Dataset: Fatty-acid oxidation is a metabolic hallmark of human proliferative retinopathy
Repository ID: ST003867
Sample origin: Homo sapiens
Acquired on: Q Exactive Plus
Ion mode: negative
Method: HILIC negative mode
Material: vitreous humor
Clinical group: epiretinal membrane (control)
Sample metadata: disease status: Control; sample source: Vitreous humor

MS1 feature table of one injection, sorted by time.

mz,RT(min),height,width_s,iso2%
213.075,2.31,4.6e5,4,-
246.995,2.31,2.0e5,17,-
117.001,2.31,1.8e5,16,-
175.036,2.32,3.3e5,8,-
141.001,2.32,1.6e5,3,-
202.986,2.32,2.0e5,13,-
312.987,2.32,1.6e5,9,-
208.935,2.33,1.8e5,14,-
76.970,2.33,1.6e6,1,-
212.062,2.34,3.0e5,30,-
155.947,2.35,3.5e5,23,-
169.963,2.35,1.7e5,14,-
173.958,2.35,1.2e6,11,-
187.973,2.35,1.0e6,27,-
232.925,2.35,9.7e5,23,-
123.012,2.35,9.1e5,3,-
253.021,2.36,1.6e6,27,-
168.963,2.36,1.4e6,22,-
174.955,2.36,7.9e5,25,-
247.041,2.36,6.7e5,23,-
246.940,2.36,5.3e5,24,-
175.036,2.36,3.9e5,7,-
274.060,2.36,3.8e5,21,-
129.019,2.36,2.7e5,4,-
156.944,2.36,2.7e5,24,-
110.993,2.36,2.0e5,22,-
156.013,2.36,1.1e6,45,-
100.934,2.36,9.8e5,2,-
196.994,2.36,4.6e5,24,-
249.038,2.38,2.8e5,22,-
144.103,2.38,1.9e5,6,-
123.012,2.38,7.8e5,4,-
130.062,2.38,5.3e5,4,-
131.091,2.39,1.6e6,3,-
146.082,2.39,1.4e6,4,-
130.082,2.39,1.7e5,3,-
88.040,2.40,1.5e6,2,-
175.036,2.40,3.6e5,8,-
121.030,2.42,3.8e5,9,-
101.024,2.43,6.6e5,2,-
119.035,2.43,3.8e5,14,-
283.164,2.43,2.2e5,5,-
76.970,2.44,1.6e6,4,-
304.053,2.44,5.0e5,8,-
181.060,2.44,2.0e5,11,-
326.146,2.44,1.5e5,6,-
188.978,2.44,1.5e5,15,-
71.014,2.44,3.6e5,7,-
318.069,2.44,3.3e5,7,-
377.086,2.44,2.5e5,17,-
213.075,2.45,4.8e5,9,-
311.154,2.45,2.2e5,8,-
514.303,2.45,1.9e5,12,-
342.159,2.45,1.8e6,8,5
226.075,2.45,1.8e5,4,-
212.089,2.45,1.8e6,11,-
184.096,2.45,2.0e5,10,-
310.151,2.46,1.6e6,8,-
225.062,2.46,3.4e5,10,-
356.175,2.48,1.1e6,10,-
283.114,2.48,2.5e5,7,-
143.035,2.48,2.4e5,8,-
175.036,2.48,3.2e5,6,-
283.139,2.48,2.1e5,7,-
156.103,2.49,1.7e5,5,-
221.012,2.49,3.6e5,12,-
152.044,2.49,2.3e5,9,-
261.058,2.49,2.0e5,17,-
130.062,2.50,1.3e6,4,-
119.017,2.50,1.1e6,17,-
217.003,2.50,7.2e5,45,-
173.009,2.51,1.9e5,19,-
76.970,2.51,1.5e6,2,-
212.067,2.51,9.3e5,1,-
127.001,2.52,9.5e5,2,-
175.036,2.52,3.4e5,5,-
214.079,2.52,3.3e5,16,-
286.047,2.52,2.1e5,10,-
201.026,2.53,2.1e5,27,-
130.094,2.53,1.7e5,2,-
142.020,2.54,1.1e6,25,-
477.326,2.54,2.8e5,3,-
256.236,2.54,2.3e5,15,-
250.108,2.55,1.5e5,9,-
287.044,2.55,2.0e5,25,-
168.963,2.56,1.3e6,6,-
254.020,2.56,1.7e5,3,-
116.072,2.56,8.9e5,2,-
177.047,2.56,4.8e5,34,-
146.966,2.56,3.5e5,6,-
141.011,2.56,2.6e5,3,-
383.120,2.56,2.4e5,14,-
207.059,2.57,1.5e5,11,-
195.051,2.57,3.8e5,36,-
365.110,2.57,3.5e5,9,-
157.033,2.57,2.7e5,28,-
201.989,2.57,2.5e5,11,-
397.136,2.57,1.9e5,7,-
141.001,2.57,1.5e5,2,-
127.001,2.58,1.8e6,1,-
132.996,2.58,1.6e5,12,-
76.970,2.59,1.3e6,3,-
100.934,2.59,8.5e5,5,-
351.094,2.59,4.4e5,25,-
123.012,2.59,5.6e5,4,-
141.011,2.59,3.8e5,5,-
194.057,2.60,6.0e5,71,-
247.062,2.60,2.0e5,4,-
272.089,2.60,1.8e5,6,-
391.239,2.60,1.8e5,6,-
113.022,2.60,1.2e6,2,-
208.069,2.60,7.9e5,47,-
205.054,2.60,3.0e5,27,-
220.119,2.60,2.9e5,9,-
71.014,2.60,2.7e5,6,-
291.102,2.60,2.4e5,9,-
209.073,2.60,2.2e5,27,-
202.054,2.60,2.2e5,12,-
199.171,2.60,1.8e5,5,-
76.970,2.61,1.1e6,2,-
119.017,2.61,1.2e6,6,-
175.051,2.61,4.0e5,29,-
211.010,2.61,2.7e5,23,-
334.144,2.62,2.4e5,8,-
263.107,2.62,2.5e5,7,-
120.425,2.62,1.6e5,6,-
227.202,2.62,1.5e5,31,-
113.022,2.63,1.3e6,1,-
416.270,2.63,3.6e5,10,-
220.065,2.63,3.1e5,18,-
233.046,2.63,2.9e5,5,-
117.075,2.63,1.3e6,2,-
141.011,2.63,6.6e5,4,-
176.984,2.63,5.6e5,22,-
116.066,2.63,2.1e5,4,-
156.013,2.64,1.1e6,85,-
76.970,2.64,8.6e5,3,-
194.053,2.64,4.9e5,43,-
123.012,2.64,4.6e5,3,-
213.075,2.64,4.0e5,12,-
158.912,2.64,3.4e5,43,-
432.265,2.64,2.3e5,4,-
476.339,2.64,1.5e5,8,-
271.085,2.65,1.8e6,34,-
101.024,2.65,6.1e5,19,-
175.050,2.65,3.4e5,5,-
493.318,2.65,2.9e5,9,-
475.307,2.65,2.1e5,5,-
523.328,2.65,2.0e5,2,-
459.312,2.65,2.0e5,7,-
480.286,2.65,1.7e5,4,-
235.112,2.65,1.7e5,4,-
448.260,2.65,1.6e5,7,-
306.149,2.65,1.6e5,6,-
397.227,2.65,1.6e5,3,-
257.070,2.65,8.5e5,7,-
449.292,2.65,4.3e5,13,-
434.300,2.65,2.7e5,9,-
435.276,2.65,2.1e5,3,-
243.030,2.65,1.8e5,5,-
284.268,2.65,1.5e5,3,-
289.073,2.66,2.0e5,8,-
100.934,2.66,9.1e5,9,-
141.011,2.66,7.2e5,3,-
296.135,2.66,4.1e5,4,-
160.912,2.66,3.0e5,39,-
178.087,2.66,2.7e5,16,-
314.104,2.66,1.8e5,5,-
85.164,2.66,1.6e5,3,-
568.387,2.66,3.6e5,6,-
356.175,2.66,3.3e5,5,-
390.255,2.66,3.2e5,13,-
118.076,2.66,2.8e5,6,-
551.359,2.66,2.8e5,7,-
497.313,2.66,2.7e5,5,-
310.133,2.66,1.5e5,4,-
174.059,2.67,2.9e5,18,-
329.147,2.68,2.9e5,7,-
506.316,2.68,1.6e5,2,-
85.027,2.68,1.5e5,5,-
141.012,2.68,8.4e5,1,-
201.049,2.68,6.4e5,4,-
582.403,2.68,3.3e5,5,-
542.370,2.68,2.9e5,5,-
171.139,2.68,1.9e5,8,-
539.359,2.68,1.5e5,5,-
113.022,2.69,1.9e6,2,-
212.061,2.69,2.2e5,4,-
510.296,2.69,1.5e5,2,-
156.064,2.69,5.5e5,4,-
197.037,2.69,3.5e5,5,-
581.371,2.69,1.8e5,7,-
197.068,2.70,2.7e5,7,-
353.201,2.70,3.5e5,4,-
343.163,2.70,2.9e5,6,-
337.206,2.70,2.5e5,3,-
467.302,2.70,2.5e5,9,-
406.250,2.70,1.9e5,7,-
171.083,2.70,1.5e5,3,-
141.011,2.70,1.4e6,4,-
112.986,2.70,3.5e5,7,-
320.071,2.70,2.6e5,5,-
556.387,2.70,1.8e5,5,-
280.078,2.71,1.5e6,5,-
367.228,2.71,3.1e5,3,-
246.981,2.71,2.4e5,2,-
266.062,2.71,1.5e5,3,-
238.067,2.71,3.3e5,4,-
337.136,2.71,2.9e5,3,-
100.497,2.71,2.6e5,8,-
430.069,2.71,1.6e5,2,-
299.117,2.72,9.9e5,24,-
362.081,2.72,9.7e5,5,-
537.343,2.72,3.1e5,12,-
402.074,2.72,2.4e5,3,-
419.139,2.72,1.7e5,3,-
444.085,2.73,5.6e5,5,-
494.302,2.73,4.9e5,15,-
464.269,2.73,4.2e5,3,-
508.317,2.73,4.0e5,8,-
364.239,2.73,2.9e5,9,-
303.005,2.73,2.5e5,6,-
481.318,2.73,2.2e5,8,-
209.073,2.73,2.2e5,4,-
348.066,2.73,1.9e5,3,-
321.211,2.73,1.8e5,2,-
235.017,2.73,1.6e5,8,-
253.075,2.73,4.6e5,33,-
492.286,2.73,3.1e5,13,-
408.284,2.73,3.1e5,9,-
116.078,2.73,1.6e5,3,-
439.307,2.73,1.5e5,3,-
309.174,2.73,1.1e6,3,-
526.087,2.73,2.5e5,4,-
526.346,2.73,2.4e5,7,-
239.096,2.73,1.5e5,6,-
141.011,2.75,1.6e6,5,-
169.017,2.75,3.1e5,22,-
175.051,2.76,2.7e5,7,-
212.061,2.76,1.7e5,2,-
553.338,2.76,1.5e5,4,-
293.179,2.76,9.6e5,3,-
267.074,2.76,3.9e5,5,-
267.091,2.76,3.1e5,25,-
414.255,2.76,2.8e5,2,-
482.302,2.77,2.3e5,8,-
141.029,2.77,2.1e5,8,-
140.996,2.77,2.1e5,1,-
248.997,2.77,1.8e5,2,-
287.098,2.77,1.7e5,3,-
691.388,2.77,2.1e5,6,-
264.016,2.77,1.9e5,4,-
205.160,2.78,2.0e5,6,-
279.164,2.78,1.7e5,3,-
408.207,2.79,3.4e5,3,-
378.123,2.79,2.4e5,3,-
214.079,2.80,2.4e5,7,-
166.994,2.80,1.5e5,7,-
122.022,2.80,3.0e5,16,-
175.036,2.80,2.4e5,7,-
305.005,2.80,1.9e5,3,-
286.105,2.81,2.9e5,9,-
347.151,2.81,2.2e5,4,-
299.006,2.81,1.6e5,1,-
214.079,2.82,2.2e5,2,-
114.056,2.83,1.2e6,7,-
253.021,2.83,1.8e5,1,-
305.216,2.83,2.8e5,3,-
82.003,2.83,1.8e5,2,-
102.056,2.84,9.2e5,7,-
223.031,2.84,2.2e5,3,-
171.139,2.84,1.9e5,1,-
195.025,2.84,4.7e5,22,-
283.068,2.84,2.7e5,4,-
493.318,2.84,2.0e5,2,-
212.062,2.84,1.9e5,3,-
141.001,2.84,3.6e5,4,-
385.008,2.84,2.8e5,1,-
221.085,2.84,2.5e5,4,-
399.024,2.84,1.8e5,2,-
287.098,2.84,1.8e5,3,-
196.059,2.85,7.6e5,7,-
291.200,2.86,4.0e5,3,-
406.250,2.86,2.3e5,4,-
467.011,2.86,1.7e5,4,-
339.200,2.86,4.0e5,4,-
635.361,2.86,1.5e5,4,-
250.145,2.87,8.8e5,4,-
305.009,2.87,2.2e5,2,-
277.184,2.87,4.0e5,4,-
317.021,2.88,2.3e5,1,-
82.003,2.88,1.8e5,1,-
325.185,2.88,7.7e5,4,-
510.025,2.88,2.7e5,5,-
157.032,2.88,1.8e5,3,-
209.055,2.90,1.9e5,7,-
448.260,2.90,1.8e5,3,-
116.973,2.91,2.2e5,8,-
311.169,2.91,7.8e5,5,-
223.031,2.91,2.6e5,5,-
577.011,2.91,2.1e5,1,-
175.035,2.91,2.1e5,1,-
171.027,2.91,2.0e5,3,-
486.316,2.92,2.5e5,2,-
212.086,2.92,4.9e5,6,-
212.061,2.92,2.0e5,3,-
141.031,2.93,4.1e5,9,-
297.153,2.93,2.5e5,4,-
289.073,2.93,1.8e5,3,-
495.006,2.94,2.5e5,2,-
223.011,2.95,3.1e5,4,-
387.000,2.95,2.3e5,2,-
113.024,2.95,2.2e5,6,-
83.011,2.95,2.0e5,1,-
558.061,2.95,1.8e5,4,-
231.050,2.95,2.2e5,2,-
175.035,2.95,2.2e5,2,-
149.047,2.95,2.1e5,2,-
150.040,2.95,1.9e5,2,-
305.041,2.96,3.3e5,9,-
456.017,2.96,2.9e5,2,-
285.047,2.96,2.3e5,2,-
278.154,2.96,2.1e5,4,-
394.053,2.96,5.0e5,3,-
305.009,2.96,3.0e5,4,-
717.048,2.96,2.5e5,3,-
420.265,2.96,2.0e5,7,-
506.302,2.96,1.9e5,5,-
257.046,2.97,1.3e6,72,-
523.037,2.97,5.4e5,32,-
141.001,2.97,3.1e5,6,-
587.000,2.97,1.9e5,3,-
213.074,2.98,3.7e5,6,-
331.000,2.98,3.3e5,6,-
476.056,2.98,2.9e5,2,-
312.050,2.98,3.9e5,5,-
687.047,2.98,2.0e5,6,-
277.028,2.98,1.3e6,69,-
673.030,2.98,5.0e5,11,-
649.033,2.99,3.1e5,3,-
731.037,2.99,4.0e5,5,-
183.086,2.99,1.9e5,6,-
212.086,3.00,4.2e5,2,-
605.041,3.00,2.5e5,2,-
691.389,3.01,2.6e5,1,-
70.340,3.01,2.1e5,7,-
171.028,3.01,2.3e5,3,-
263.107,3.02,2.4e5,1,-
554.372,3.02,2.1e5,2,-
223.011,3.02,2.3e5,4,-
171.139,3.02,2.0e5,2,-
592.029,3.02,1.9e5,2,-
270.101,3.02,1.9e5,2,-
144.024,3.02,2.6e5,2,-
182.082,3.03,1.8e6,11,-
112.986,3.03,2.7e5,5,-
264.016,3.03,2.3e5,1,-
328.078,3.03,9.1e5,6,-
410.082,3.04,8.4e5,6,-
492.084,3.04,5.7e5,6,-
212.085,3.04,4.0e5,4,-
435.276,3.04,3.8e5,1,-
463.307,3.04,3.4e5,2,-
130.051,3.04,2.2e5,5,-
360.035,3.04,2.1e5,4,-
385.008,3.04,2.0e5,3,-
140.989,3.04,1.8e5,4,-
141.037,3.04,4.7e5,3,-
141.001,3.04,3.5e5,4,-
717.048,3.04,2.1e5,3,-
656.092,3.04,2.1e5,4,-
493.317,3.04,2.0e5,2,-
328.985,3.04,1.9e5,2,-
303.005,3.05,1.9e5,7,-
147.045,3.05,4.3e5,6,-
292.011,3.05,3.5e5,2,-
247.078,3.06,6.5e5,6,-
141.029,3.06,4.5e5,4,-
141.001,3.06,3.6e5,2,-
232.059,3.06,2.4e5,2,-
416.270,3.06,1.9e5,2,-
574.088,3.06,3.2e5,5,-
171.139,3.06,2.3e5,3,-
214.079,3.07,2.2e5,2,-
156.028,3.07,2.5e5,2,-
339.050,3.07,1.9e5,2,-
212.055,3.07,1.7e5,4,-
82.003,3.08,3.1e5,8,-
252.047,3.09,9.3e5,6,-
189.003,3.09,3.9e5,3,-
281.249,3.09,2.7e5,5,-
391.238,3.09,1.9e5,2,-
305.009,3.09,3.3e5,4,-
235.112,3.09,2.7e5,3,-
209.074,3.09,2.3e5,2,-
580.060,3.09,4.6e5,4,-
223.031,3.09,3.5e5,1,-
499.328,3.09,3.4e5,3,-
662.064,3.09,2.9e5,3,-
188.010,3.10,5.0e5,4,-
